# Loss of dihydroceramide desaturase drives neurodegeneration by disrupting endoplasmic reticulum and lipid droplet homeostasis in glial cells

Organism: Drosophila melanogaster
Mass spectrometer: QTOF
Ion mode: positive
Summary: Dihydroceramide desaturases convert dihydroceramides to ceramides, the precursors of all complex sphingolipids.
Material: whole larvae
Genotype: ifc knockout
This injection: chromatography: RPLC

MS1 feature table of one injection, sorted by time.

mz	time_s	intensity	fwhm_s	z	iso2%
1137.814	64	2.9e3	5	1	-
984.504	64	2.8e3	4	3	-
923.357	64	2.8e3	4	-	-
1232.302	64	2.7e3	4	1	-
921.853	64	2.6e3	4	-	-
867.978	64	2.5e3	6	-	-
1229.130	64	2.5e3	4	-	-
1138.901	64	2.4e3	5	-	-
1231.887	64	2.4e3	5	-	-
1054.115	64	2.4e3	5	2	-
1342.333	64	2.3e3	5	-	-
1262.552	64	2.3e3	5	-	-
986.236	64	1.8e3	4	-	-
1134.587	64	6.4e3	6	1	-
1053.901	64	5.8e3	6	-	-
1054.974	64	5.4e3	6	1	38
1134.817	64	5.0e3	8	1	-
983.706	64	4.8e3	8	-	-
1260.824	64	3.8e3	10	-	-
1134.894	64	3.8e3	8	-	-
1137.739	64	3.7e3	5	-	-
1057.762	64	3.6e3	5	-	-
1137.664	64	3.3e3	5	-	-
1296.481	64	3.2e3	8	-	-
985.840	64	3.0e3	5	-	-
1260.922	64	2.8e3	5	-	-
1137.045	64	2.8e3	5	-	-
1262.376	64	2.8e3	4	-	-
1231.801	64	2.5e3	5	3	-
1232.213	64	2.4e3	4	-	-
1188.439	64	2.3e3	6	-	-
1139.049	64	2.3e3	4	-	-
868.038	64	2.3e3	4	-	-
1123.790	64	2.2e3	4	-	-
1248.555	64	2.2e3	3	-	-
1387.102	64	2.1e3	5	-	-
1344.056	64	2.1e3	4	-	-
1233.548	64	2.0e3	4	3	-
1262.461	64	2.0e3	5	-	-
1342.227	64	1.9e3	4	-	-
868.155	64	1.8e3	3	-	-
1136.664	64	1.7e3	4	-	-
1230.638	65	5.4e3	6	-	-
984.910	65	4.5e3	6	-	-
1230.544	65	4.1e3	7	3	-
1234.419	65	4.1e3	6	-	-
984.638	65	3.6e3	6	-	-
1134.358	65	3.5e3	2	-	-
984.982	65	3.1e3	3	1	-
1056.476	65	2.8e3	4	-	-
1057.970	65	2.6e3	5	-	-
1228.968	65	2.4e3	4	-	-
1056.548	65	2.3e3	3	-	-
1177.281	65	2.0e3	4	-	-
1345.419	65	2.0e3	6	-	-
1228.888	65	2.0e3	5	-	-
1344.150	65	1.9e3	4	-	-
1540.458	65	1.9e3	5	-	-
986.307	65	1.7e3	5	-	-
925.731	65	1.6e3	4	-	-
1110.679	65	5.0e3	6	-	-
1386.712	65	4.0e3	13	-	-
1111.081	65	3.8e3	8	-	-
1136.283	65	3.8e3	9	-	-
1059.256	65	3.6e3	3	-	-
1176.727	65	3.5e3	7	-	-
1386.407	65	3.5e3	13	-	-
922.289	65	3.5e3	6	-	-
1177.061	65	3.2e3	6	-	-
1162.935	65	3.0e3	13	-	-
1010.254	65	2.9e3	3	-	-
1295.754	65	2.8e3	6	-	-
1425.429	65	2.7e3	7	-	-
1059.459	65	2.6e3	4	-	-
1059.153	65	2.6e3	2	-	-
1175.171	65	2.5e3	3	-	-
923.541	65	2.4e3	5	-	-
1229.047	65	2.2e3	5	-	-
1388.489	65	2.2e3	3	-	-
1123.491	65	2.2e3	3	-	-
1343.788	65	1.7e3	3	-	-
1540.567	65	1.7e3	5	-	-
1328.065	66	6.7e3	8	-	-
1110.780	66	5.6e3	7	-	-
1110.981	66	4.8e3	5	-	-
1165.056	66	4.7e3	5	-	-
1230.758	66	4.6e3	7	-	-
1164.932	66	4.0e3	6	2	-
1230.973	66	3.8e3	7	-	-
1107.679	66	3.7e3	7	-	-
1176.949	66	3.7e3	6	-	-
1167.932	66	3.2e3	2	-	-
1555.832	66	3.0e3	5	-	-
1007.168	66	2.9e3	4	-	-
1158.431	66	2.8e3	7	-	-
923.406	66	2.8e3	4	-	-
1233.637	66	2.8e3	5	3	-
1029.940	66	2.7e3	4	-	-
1330.568	66	2.6e3	2	2	-
1123.694	66	2.6e3	3	-	-
1007.347	66	2.5e3	3	-	-
1324.331	66	2.4e3	3	-	-
1386.903	66	2.3e3	5	-	-
1233.470	66	2.2e3	6	-	-
1189.858	66	1.9e3	6	-	-
1162.059	66	9.0e3	7	2	-
1551.498	66	5.6e3	6	3	-
1161.934	66	5.3e3	9	2	-
1162.810	66	4.7e3	10	-	-
1234.090	66	4.5e3	7	-	-
1033.163	66	4.1e3	14	3	-
1009.892	66	3.8e3	6	-	-
1530.655	66	3.7e3	6	-	-
1327.779	66	3.5e3	6	1	-
1176.839	66	3.4e3	8	-	-
1164.807	66	3.3e3	5	2	-
1331.781	66	2.9e3	3	-	-
1007.255	66	2.9e3	4	-	-
1231.085	66	2.8e3	4	-	-
1334.492	66	2.7e3	3	-	-
1334.777	66	2.7e3	3	-	-
1260.191	66	2.7e3	8	-	-
1164.681	66	2.6e3	3	2	-
1531.162	66	2.6e3	4	-	-
1167.556	66	2.3e3	3	-	-
1549.239	66	2.3e3	3	2	-
1383.882	66	2.2e3	3	-	-
1032.942	66	2.1e3	4	3	-
1107.481	66	2.0e3	3	2	-
1175.059	66	2.0e3	4	-	-
1165.558	66	1.9e3	3	-	-
1328.353	67	8.9e3	8	1	-
1328.207	67	7.8e3	8	-	-
1328.651	67	5.4e3	4	-	-
1234.202	67	4.9e3	7	-	-
1331.200	67	4.3e3	9	1	-
1114.299	67	4.0e3	6	-	-
1110.580	67	4.0e3	7	-	-
1107.775	67	3.8e3	5	-	-
1114.586	67	3.7e3	6	-	-
1009.982	67	3.5e3	7	-	-
1324.065	67	3.4e3	6	-	-
1299.847	67	3.4e3	5	-	-
1530.991	67	3.3e3	3	-	-
1323.935	67	3.3e3	5	-	-
1530.324	67	3.2e3	4	2	-
1009.802	67	3.1e3	6	-	-
1009.709	67	3.1e3	5	-	-
1161.806	67	3.0e3	5	-	-
1185.481	67	2.7e3	7	-	-
1323.812	67	2.7e3	6	-	-
1334.641	67	2.6e3	2	-	-
1549.575	67	2.5e3	5	-	-
1511.649	67	2.5e3	3	-	-
1059.353	67	2.5e3	4	-	-
1331.919	67	2.3e3	2	-	-
1123.591	67	2.0e3	4	-	-
1328.507	67	7.0e3	9	1	-
1380.221	67	5.5e3	6	-	-
1110.880	67	5.3e3	8	-	-
1182.618	67	5.2e3	6	-	-
1183.050	67	5.1e3	6	-	-
1327.923	67	5.0e3	7	1	-
1158.679	67	4.4e3	9	-	-
1530.482	67	4.0e3	7	-	-
1326.346	67	3.6e3	6	-	-
1114.443	67	3.6e3	8	-	-
1107.577	67	3.3e3	5	-	-
1555.661	67	3.2e3	4	-	-
1555.496	67	3.2e3	4	2	-
1110.480	67	3.1e3	4	-	-
1010.071	67	3.1e3	6	-	-
1386.213	67	3.0e3	9	1	-
1244.154	67	3.0e3	3	-	-
1182.473	67	3.0e3	6	-	-
1186.049	67	3.0e3	6	-	-
1549.408	67	2.7e3	5	-	-
1185.192	67	2.7e3	2	1	-
1030.160	67	2.6e3	5	-	-
1323.684	67	2.5e3	4	2	-
1300.015	67	2.5e3	7	-	-
1059.051	67	2.4e3	4	-	-
1030.052	67	2.3e3	5	-	-
1382.724	68	6.5e3	7	1	-
1182.906	68	5.7e3	5	-	-
1382.391	68	5.6e3	7	2	-
1328.855	68	5.6e3	7	1	-
1331.353	68	5.5e3	7	1	-
1184.362	68	5.1e3	5	-	-
1184.238	68	5.0e3	6	-	-
1329.189	68	4.7e3	7	-	-
1183.329	68	3.8e3	7	-	-
1111.178	68	3.8e3	5	-	-
1033.054	68	3.6e3	6	3	-
1380.388	68	3.6e3	7	-	-
1243.817	68	3.4e3	6	-	-
425.213	68	2.9e3	41	-	-
1052.654	68	2.9e3	3	-	-
1158.932	68	2.8e3	13	-	-
1176.617	68	2.6e3	6	-	-
1388.718	68	2.1e3	4	-	-
1379.718	68	8.2e3	6	-	-
1182.761	68	7.2e3	5	-	-
1289.766	68	6.7e3	5	1	-
1379.552	68	6.2e3	7	2	-
1383.056	68	5.4e3	7	-	-
296.258	68	5.0e3	19	-	-
1183.192	68	4.6e3	6	-	-
1325.686	68	4.6e3	7	2	-
1158.807	68	4.4e3	5	-	-
1096.001	68	4.2e3	6	-	-
1184.487	68	4.2e3	6	-	-
1331.513	68	4.1e3	9	1	-
1158.555	68	3.8e3	10	-	-
1136.586	68	3.7e3	8	-	-
1331.681	68	3.7e3	7	1	-
1101.155	68	3.4e3	9	-	-
1243.647	68	3.0e3	6	3	-
1293.962	68	2.9e3	5	1	-
1246.987	68	2.9e3	5	-	-
1185.906	68	2.8e3	3	-	-
1288.372	68	2.7e3	5	-	-
1035.166	68	2.7e3	5	-	-
1334.344	68	2.5e3	4	-	-
1353.266	68	2.4e3	4	-	-
1185.762	68	2.2e3	4	-	-
961.000	68	2.1e3	4	-	-
1290.165	69	8.0e3	5	-	-
1284.981	69	7.5e3	6	1	-
1285.366	69	7.3e3	6	1	-
1289.965	69	6.8e3	6	-	-
1285.767	69	5.7e3	6	-	-
1294.561	69	5.6e3	6	-	-
1099.004	69	5.6e3	6	-	-
1290.362	69	5.3e3	6	-	-
1294.161	69	5.2e3	7	-	-
1329.033	69	4.9e3	7	1	-
1286.166	69	4.4e3	6	-	-
1288.976	69	4.4e3	6	-	-
1096.144	69	4.3e3	6	-	-
1288.778	69	4.1e3	5	-	-
1383.388	69	4.0e3	7	-	-
1184.113	69	3.9e3	7	2	-
1329.685	69	3.7e3	6	-	-
1118.359	69	3.6e3	12	-	-
1382.221	69	3.4e3	9	3	-
1600.959	69	3.4e3	5	2	-
1095.715	69	3.3e3	3	-	-
1114.158	69	3.0e3	6	-	-
1601.712	69	3.0e3	5	-	-
1264.461	69	2.8e3	14	-	-
1247.174	69	2.8e3	5	-	-
1299.680	69	2.7e3	5	2	-
1293.361	69	2.7e3	4	-	-
1078.799	69	2.7e3	4	-	-
1242.288	69	2.6e3	4	-	-
1332.031	69	2.6e3	5	2	-
1293.563	69	2.5e3	2	-	-
1293.163	69	2.4e3	5	-	-
1293.764	69	2.2e3	2	-	-
1353.133	69	2.2e3	3	-	-
1098.289	69	8.0e3	7	1	-
1284.576	69	7.9e3	6	1	-
1281.668	69	6.2e3	6	2	-
1294.360	69	5.8e3	6	-	-
1281.832	69	5.3e3	7	2	-
1326.024	69	5.1e3	7	-	-
1118.057	69	5.0e3	12	-	-
1289.567	69	4.6e3	6	1	-
1294.760	69	4.4e3	7	-	-
961.380	69	4.3e3	5	-	-
1289.363	69	3.9e3	6	-	-
1095.859	69	3.9e3	6	-	-
1601.211	69	3.8e3	5	-	-
1096.288	69	3.7e3	6	-	-
1242.396	69	3.5e3	12	-	-
1108.079	69	3.4e3	9	-	-
1246.819	69	3.3e3	5	-	-
1285.656	69	3.2e3	6	3	-
1609.726	69	2.9e3	4	1	82
1278.842	69	2.8e3	6	-	-
1325.517	69	2.7e3	5	3	-
1246.650	69	2.7e3	5	-	-
98.984	69	2.6e3	33	-	-
1185.621	69	2.5e3	4	-	-
1609.472	69	2.3e3	4	2	-
1098.433	70	9.4e3	6	1	-
1098.576	70	8.9e3	7	-	-
1098.719	70	7.7e3	6	-	-
1284.782	70	7.4e3	6	-	-
1098.862	70	6.9e3	5	-	-
1281.538	70	6.6e3	6	-	-
1099.145	70	6.1e3	5	-	-
1273.552	70	5.8e3	5	-	-
1278.340	70	5.6e3	5	-	-
1281.810	70	4.7e3	4	-	-
1223.568	70	4.6e3	5	-	-
1218.970	70	4.6e3	6	1	-
1522.971	70	4.6e3	5	2	-
1591.686	70	4.6e3	5	1	-
1284.175	70	4.4e3	7	-	-
1009.317	70	4.0e3	5	-	-
961.255	70	4.0e3	6	2	-
1223.365	70	3.8e3	5	-	-
1379.386	70	3.7e3	8	2	-
1280.767	70	3.5e3	5	-	-
1214.378	70	3.5e3	7	-	-
961.130	70	3.2e3	8	-	-
961.506	70	3.1e3	6	-	-
1610.223	70	2.8e3	4	2	-
1604.968	70	2.6e3	3	2	-
170.118	70	2.4e3	20	-	-
1292.968	70	2.2e3	3	-	-
1096.574	70	2.2e3	6	-	-
1219.371	70	8.6e3	6	-	-
1512.967	70	8.4e3	7	-	-
1219.571	70	8.2e3	6	-	-
1517.972	70	7.5e3	6	2	-
1517.726	70	7.4e3	7	1	-
1580.196	70	7.0e3	5	2	-
1284.372	70	6.8e3	5	-	-
1280.982	70	6.5e3	7	1	-
1219.772	70	6.2e3	6	-	-
1098.147	70	5.1e3	6	-	-
403.233	70	5.0e3	14	-	-
1605.216	70	4.6e3	6	2	-
1278.148	70	4.5e3	5	2	-
1008.815	70	4.2e3	6	3	-
1223.968	70	4.1e3	6	-	-
1529.206	70	4.1e3	5	2	-
1273.153	70	4.0e3	6	-	-
1242.186	70	3.8e3	10	-	-
1288.177	70	3.5e3	6	1	-
1287.985	70	3.4e3	4	-	-
1284.655	70	3.2e3	7	2	-
1224.168	70	3.2e3	6	-	-
1527.716	70	3.2e3	6	2	-
1592.186	70	3.0e3	5	2	-
1272.957	70	3.0e3	5	-	-
1527.961	70	3.0e3	4	2	-
1214.185	70	2.9e3	5	-	-
1096.429	70	2.9e3	5	-	-
1054.472	70	2.8e3	4	-	-
1054.302	70	2.7e3	4	-	-
1288.576	70	2.7e3	5	-	-
1098.004	70	2.6e3	7	-	-
1280.826	70	2.5e3	4	-	-
1333.183	70	2.4e3	4	-	-
1218.769	70	2.4e3	2	-	-
1213.984	70	2.3e3	5	-	-
1268.567	71	9.7e3	6	1	66
1267.966	71	8.8e3	6	1	85
1274.345	71	8.6e3	6	1	-
1516.974	71	8.5e3	7	2	-
1261.158	71	8.3e3	7	1	-
1214.576	71	7.2e3	6	1	-
1512.717	71	7.1e3	8	2	-
1279.142	71	6.9e3	6	-	-
1274.944	71	6.8e3	6	-	-
1274.147	71	6.2e3	5	1	-
1273.352	71	5.7e3	5	-	-
1278.531	71	5.1e3	5	1	-
1588.960	71	4.6e3	6	2	-
1273.752	71	4.5e3	6	-	-
1521.230	71	4.3e3	7	2	-
1223.768	71	4.3e3	6	-	-
1277.948	71	4.2e3	5	-	-
1576.191	71	4.1e3	6	2	-
1277.743	71	3.9e3	6	-	-
1576.944	71	3.8e3	6	-	-
1065.949	71	3.7e3	5	-	-
1054.137	71	3.3e3	5	-	-
1588.706	71	3.2e3	5	2	-
1520.979	71	3.1e3	7	2	-
1016.964	71	3.1e3	11	-	-
1065.716	71	3.0e3	4	-	-
1271.570	71	3.0e3	5	1	-
1117.860	71	2.7e3	11	-	-
1282.510	71	2.7e3	4	-	-
1282.840	71	2.6e3	2	-	-
1279.049	71	2.6e3	3	2	-
1101.285	71	2.5e3	5	-	-
1241.597	71	2.5e3	7	-	-
1118.560	71	2.4e3	9	-	-
1062.453	71	2.3e3	5	-	-
214.919	71	2.2e3	6	-	-
1262.450	71	2.2e3	3	-	-
1213.782	71	2.1e3	4	-	-
1268.763	71	9.2e3	6	1	47
1274.545	71	8.8e3	6	1	-
1274.744	71	8.6e3	6	-	-
1261.757	71	8.0e3	6	-	-
1264.358	71	7.8e3	6	-	-
1219.171	71	7.4e3	5	1	-
1584.455	71	6.8e3	6	2	-
1267.765	71	6.5e3	6	-	-
1278.738	71	6.4e3	6	-	-
1513.470	71	6.2e3	6	-	-
1008.982	71	5.9e3	5	-	-
1279.341	71	5.6e3	6	-	-
